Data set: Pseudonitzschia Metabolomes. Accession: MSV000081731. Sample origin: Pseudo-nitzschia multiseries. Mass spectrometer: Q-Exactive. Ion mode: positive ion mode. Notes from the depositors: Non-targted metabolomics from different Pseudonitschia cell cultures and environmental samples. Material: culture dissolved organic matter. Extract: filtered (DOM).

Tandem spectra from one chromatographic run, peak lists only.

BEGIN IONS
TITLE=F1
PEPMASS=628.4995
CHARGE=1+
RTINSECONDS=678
83.0857 5
85.1014 20
87.0441 6
89.0599 100
97.1014 6
111.1169 4
117.0912 9
133.0861 61
177.1122 20
285.2777 6
329.3060 4
447.3478 5
611.4695 7
END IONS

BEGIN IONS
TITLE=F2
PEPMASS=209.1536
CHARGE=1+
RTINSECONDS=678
79.0545 23
81.0701 100
83.0858 14
93.0700 35
95.0857 98
97.0649 20
107.0857 42
109.1014 18
114.0915 23
121.1014 19
131.0857 35
149.0964 19
149.1327 24
163.1484 19
166.1230 16
173.1328 62
191.1433 23
209.1540 76
END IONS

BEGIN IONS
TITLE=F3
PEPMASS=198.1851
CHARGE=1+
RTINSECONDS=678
81.0701 31
83.0858 75
86.0602 12
93.0700 13
95.0856 21
97.0650 24
97.1013 56
100.0758 25
107.0857 33
111.0806 23
114.0916 25
121.1013 26
123.1170 12
125.0962 13
135.1168 11
163.1484 100
181.1589 52
198.1854 90
END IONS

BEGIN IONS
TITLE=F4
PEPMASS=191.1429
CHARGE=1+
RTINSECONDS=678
79.0545 8
81.0701 13
91.0544 11
93.0700 27
95.0856 13
97.0649 5
105.0701 10
107.0857 24
117.0699 5
119.0858 6
131.0857 33
133.1010 6
145.1016 7
147.1171 21
149.0826 16
163.1490 7
173.1328 98
191.1433 100
END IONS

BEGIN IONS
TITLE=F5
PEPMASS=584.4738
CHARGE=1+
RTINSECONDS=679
83.0857 6
85.1013 14
87.0443 3
89.0599 100
97.1013 6
107.0704 3
111.1168 3
117.0913 9
133.0861 69
177.1126 23
221.1392 3
285.2778 10
371.2297 6
447.3454 5
567.4472 12
END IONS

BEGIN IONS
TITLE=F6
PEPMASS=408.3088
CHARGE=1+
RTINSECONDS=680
81.0187 6
83.0857 3
85.1014 19
89.0599 100
107.0704 7
133.0861 41
151.0970 6
177.1123 8
195.1230 38
250.1779 2
285.2788 3
391.3423 29
END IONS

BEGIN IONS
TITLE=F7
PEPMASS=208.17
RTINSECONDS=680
79.0545 10
81.0701 33
93.0699 24
95.0857 40
107.0856 30
131.0857 22
147.1168 7
149.1325 23
163.1483 9
166.1181 9
173.1326 100
191.1434 51
192.9248 5
208.1706 29
END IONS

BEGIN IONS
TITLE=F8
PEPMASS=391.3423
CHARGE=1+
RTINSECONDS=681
85.1014 14
89.0599 100
97.1014 2
107.0704 6
123.0805 2
133.0862 28
149.0235 22
151.0971 7
177.1129 3
195.1232 17
END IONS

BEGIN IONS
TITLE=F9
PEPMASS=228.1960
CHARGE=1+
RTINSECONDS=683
81.0701 40
83.0857 37
93.0701 12
95.0857 100
97.1014 28
109.1014 67
111.0806 13
119.0858 19
119.9754 9
133.1014 24
137.0963 10
147.1171 14
151.1484 13
163.9654 10
175.1485 86
193.1591 35
211.1694 12
228.1966 15
END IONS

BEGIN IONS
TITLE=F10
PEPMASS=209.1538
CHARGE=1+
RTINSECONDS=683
79.0545 23
81.0702 100
83.0857 10
93.0700 43
95.0857 96
97.0650 23
107.0857 38
109.1013 12
111.0806 10
114.0915 9
121.1016 26
131.0857 28
147.1171 19
149.1325 27
150.0667 20
173.1331 51
191.1431 24
209.1540 62
END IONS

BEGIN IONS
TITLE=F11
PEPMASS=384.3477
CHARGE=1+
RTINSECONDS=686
81.0702 17
83.0858 28
85.1013 9
95.0856 20
97.0649 8
97.1013 33
100.0759 10
107.0856 10
109.1014 18
111.0809 9
111.1170 15
114.0914 9
121.1015 16
135.1169 19
149.1329 13
303.3043 24
321.3153 33
338.3420 100
END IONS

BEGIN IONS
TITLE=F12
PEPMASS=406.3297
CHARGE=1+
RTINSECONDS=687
283.2632 100
360.3243 19
406.3302 20
END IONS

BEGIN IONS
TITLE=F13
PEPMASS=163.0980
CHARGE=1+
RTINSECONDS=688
79.0294 2
81.0450 36
82.0529 31
83.0605 2
95.0605 12
97.0764 4
98.0712 4
99.0553 2
107.0858 2
120.0558 2
122.0715 100
123.0791 27
136.0872 34
140.0820 20
146.0715 2
163.0983 81
END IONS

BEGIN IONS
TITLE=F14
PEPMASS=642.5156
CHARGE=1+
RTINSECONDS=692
83.0856 3
85.1014 20
87.0442 3
89.0599 100
97.1013 8
107.0698 2
117.0916 6
133.0861 60
177.1124 18
299.2952 3
343.3240 2
371.1614 3
415.2520 2
447.3519 2
448.3525 3
550.2067 2
625.4903 3
END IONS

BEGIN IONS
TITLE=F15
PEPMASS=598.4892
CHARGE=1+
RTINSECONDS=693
83.0856 3
85.1013 15
87.0442 7
89.0598 100
97.1013 7
111.1169 3
117.0914 4
133.0860 69
177.1124 19
211.2433 2
283.1752 2
299.2941 8
343.3205 3
371.2290 3
436.2890 2
447.3492 3
459.7663 2
581.4619 7
END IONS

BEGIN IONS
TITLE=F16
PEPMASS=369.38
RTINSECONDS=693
324.3262 100
369.3841 51
END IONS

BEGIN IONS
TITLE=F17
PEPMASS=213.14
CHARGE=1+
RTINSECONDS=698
113.0166 2
129.0479 19
131.0273 5
145.0430 31
147.0219 3
179.0999 6
195.1314 20
197.1107 9
213.1420 100
END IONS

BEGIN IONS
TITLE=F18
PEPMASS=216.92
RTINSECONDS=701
80.9481 100
90.9767 28
END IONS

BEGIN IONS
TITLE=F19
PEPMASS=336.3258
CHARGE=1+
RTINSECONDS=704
81.0701 94
83.0858 66
90.9768 44
93.0702 20
95.0857 100
97.1014 49
107.0858 26
109.1013 75
111.1170 20
121.1013 32
123.1170 40
133.1013 26
135.1170 30
137.1326 20
158.9643 28
301.2887 38
319.2997 87
336.3266 34
END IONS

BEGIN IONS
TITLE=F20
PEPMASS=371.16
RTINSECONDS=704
285.0096 1
325.3293 16
326.3330 68
371.1634 100
END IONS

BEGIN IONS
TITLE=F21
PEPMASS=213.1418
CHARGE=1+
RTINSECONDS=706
88.0759 1
95.0163 1
113.0166 2
129.0479 21
131.0274 5
145.0430 30
147.0222 3
179.1004 6
195.1315 18
197.1104 10
213.1422 100
END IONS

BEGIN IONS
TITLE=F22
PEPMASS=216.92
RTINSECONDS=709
80.9481 100
90.9767 27
107.9668 3
END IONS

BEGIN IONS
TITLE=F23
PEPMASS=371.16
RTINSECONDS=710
325.3296 13
326.3327 56
371.1633 100
END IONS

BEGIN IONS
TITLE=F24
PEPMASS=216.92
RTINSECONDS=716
80.9481 100
90.9767 29
107.9668 2
END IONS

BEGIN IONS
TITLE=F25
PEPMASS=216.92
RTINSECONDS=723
80.9481 100
90.9768 28
END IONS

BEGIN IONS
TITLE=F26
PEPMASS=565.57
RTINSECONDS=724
281.2948 32
282.2791 100
299.3056 20
309.3262 28
310.3102 95
327.3372 20
END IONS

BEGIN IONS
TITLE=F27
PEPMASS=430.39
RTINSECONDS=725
90.9768 96
158.9644 76
226.9519 65
311.2941 100
430.3897 23
END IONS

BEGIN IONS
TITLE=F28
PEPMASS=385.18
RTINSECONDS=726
324.3262 100
385.1787 56
END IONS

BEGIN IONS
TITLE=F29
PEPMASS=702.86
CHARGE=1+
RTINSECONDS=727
90.9768 35
158.9643 55
226.9519 100
294.9398 5
362.9266 18
430.9140 5
END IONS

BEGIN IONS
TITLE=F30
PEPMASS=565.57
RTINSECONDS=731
281.2950 30
282.2792 94
299.3055 21
309.3260 29
310.3102 100
327.3372 21
END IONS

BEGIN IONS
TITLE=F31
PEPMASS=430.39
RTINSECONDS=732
90.9768 100
158.9644 74
226.9520 67
311.2942 99
430.3899 26
END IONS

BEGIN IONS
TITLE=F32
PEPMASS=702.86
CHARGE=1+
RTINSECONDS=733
90.9768 37
158.9643 55
226.9520 100
294.9378 6
362.9273 19
430.9138 4
END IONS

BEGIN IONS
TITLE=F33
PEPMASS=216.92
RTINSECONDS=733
80.9481 100
90.9768 29
END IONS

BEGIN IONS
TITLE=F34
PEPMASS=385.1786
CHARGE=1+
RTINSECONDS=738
86.0495 2
278.0233 2
324.3264 100
385.1788 86
END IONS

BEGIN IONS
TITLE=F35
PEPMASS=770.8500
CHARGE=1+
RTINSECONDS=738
90.9768 38
158.9644 46
226.9520 100
294.9393 4
362.9270 21
430.9159 8
END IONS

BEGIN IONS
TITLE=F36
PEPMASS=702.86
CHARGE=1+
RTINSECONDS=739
90.9767 39
158.9644 55
226.9520 100
294.9392 4
362.9271 21
430.9144 5
673.2900 3
END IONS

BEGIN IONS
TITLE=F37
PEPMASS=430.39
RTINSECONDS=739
90.9768 100
158.9644 76
226.9520 61
311.2941 64
430.3895 16
END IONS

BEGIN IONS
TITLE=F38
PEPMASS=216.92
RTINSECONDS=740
80.9481 100
90.9768 28
END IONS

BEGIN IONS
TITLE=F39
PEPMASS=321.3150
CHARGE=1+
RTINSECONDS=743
81.0702 23
83.0858 30
85.1015 3
93.0699 5
95.0857 31
97.1013 33
107.0856 5
109.1014 17
111.1170 14
121.1014 11
123.1168 11
125.1327 3
135.1170 11
137.1324 2
149.1330 9
184.8893 22
303.3048 21
321.3155 100
END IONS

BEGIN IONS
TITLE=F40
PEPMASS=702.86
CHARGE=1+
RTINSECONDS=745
90.9768 39
158.9643 52
226.9520 100
294.9392 5
362.9268 21
430.9150 4
END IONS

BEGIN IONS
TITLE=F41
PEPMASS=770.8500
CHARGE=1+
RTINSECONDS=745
90.9768 37
158.9644 52
226.9520 100
294.9398 4
362.9268 22
430.9147 11
END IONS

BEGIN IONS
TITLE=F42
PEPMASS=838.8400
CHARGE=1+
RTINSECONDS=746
90.9768 27
158.9644 49
226.9520 100
294.9390 5
362.9268 26
430.9135 19
END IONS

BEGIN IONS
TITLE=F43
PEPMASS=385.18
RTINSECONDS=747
107.9670 2
324.3263 100
385.1790 95
END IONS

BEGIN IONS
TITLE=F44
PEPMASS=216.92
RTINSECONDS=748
80.9481 100
90.9768 30
END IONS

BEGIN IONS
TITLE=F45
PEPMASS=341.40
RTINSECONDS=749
296.2950 19
341.3975 100
END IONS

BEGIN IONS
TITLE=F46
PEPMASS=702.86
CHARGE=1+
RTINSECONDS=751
90.9768 39
158.9644 50
226.9520 100
294.9392 4
362.9273 19
430.9147 5
END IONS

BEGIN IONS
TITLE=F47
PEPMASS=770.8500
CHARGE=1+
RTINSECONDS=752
90.9768 36
158.9644 49
226.9520 100
294.9382 3
362.9272 24
430.9156 9
END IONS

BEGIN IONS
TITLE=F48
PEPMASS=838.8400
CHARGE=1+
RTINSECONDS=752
90.9768 27
158.9644 49
226.9521 100
294.9391 5
362.9268 27
430.9145 20
END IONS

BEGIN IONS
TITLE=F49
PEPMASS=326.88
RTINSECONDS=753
90.9768 100
158.9643 15
190.9708 2
END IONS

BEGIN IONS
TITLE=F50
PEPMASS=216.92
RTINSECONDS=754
80.9481 100
90.9768 28
END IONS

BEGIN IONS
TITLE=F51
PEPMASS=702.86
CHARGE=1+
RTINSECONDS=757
90.9768 39
158.9644 54
226.9520 100
294.9395 5
362.9271 18
430.9133 4
END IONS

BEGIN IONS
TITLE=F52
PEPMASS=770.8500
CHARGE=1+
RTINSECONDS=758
90.9768 31
158.9644 44
226.9520 100
294.9385 4
362.9267 19
430.9140 11
END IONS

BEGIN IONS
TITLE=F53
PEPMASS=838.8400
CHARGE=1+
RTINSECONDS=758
90.9768 27
158.9644 45
226.9520 100
294.9396 6
362.9267 22
430.9149 21
END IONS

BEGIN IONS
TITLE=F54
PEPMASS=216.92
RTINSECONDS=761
80.9481 100
90.9768 27
END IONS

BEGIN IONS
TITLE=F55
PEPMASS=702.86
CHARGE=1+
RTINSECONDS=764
90.9768 36
158.9644 48
226.9520 100
294.9391 5
362.9272 18
430.9149 4
END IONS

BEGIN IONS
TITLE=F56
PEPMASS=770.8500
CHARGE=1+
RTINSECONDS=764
90.9768 38
158.9644 56
226.9520 100
294.9375 5
362.9273 26
430.9153 10
END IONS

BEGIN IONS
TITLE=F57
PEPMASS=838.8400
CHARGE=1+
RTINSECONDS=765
90.9768 26
158.9644 44
226.9520 100
294.9387 5
362.9268 23
430.9141 20
END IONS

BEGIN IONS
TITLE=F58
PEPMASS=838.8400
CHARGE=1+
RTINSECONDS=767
90.9768 28
158.9644 50
226.9520 100
294.9379 5
362.9270 23
430.9144 18
END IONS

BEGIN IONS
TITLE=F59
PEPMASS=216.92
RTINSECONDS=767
80.9481 100
90.9768 29
END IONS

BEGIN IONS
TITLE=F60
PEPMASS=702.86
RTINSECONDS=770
90.9768 46
158.9644 54
226.9520 100
294.9393 5
362.9271 19
430.9143 5
END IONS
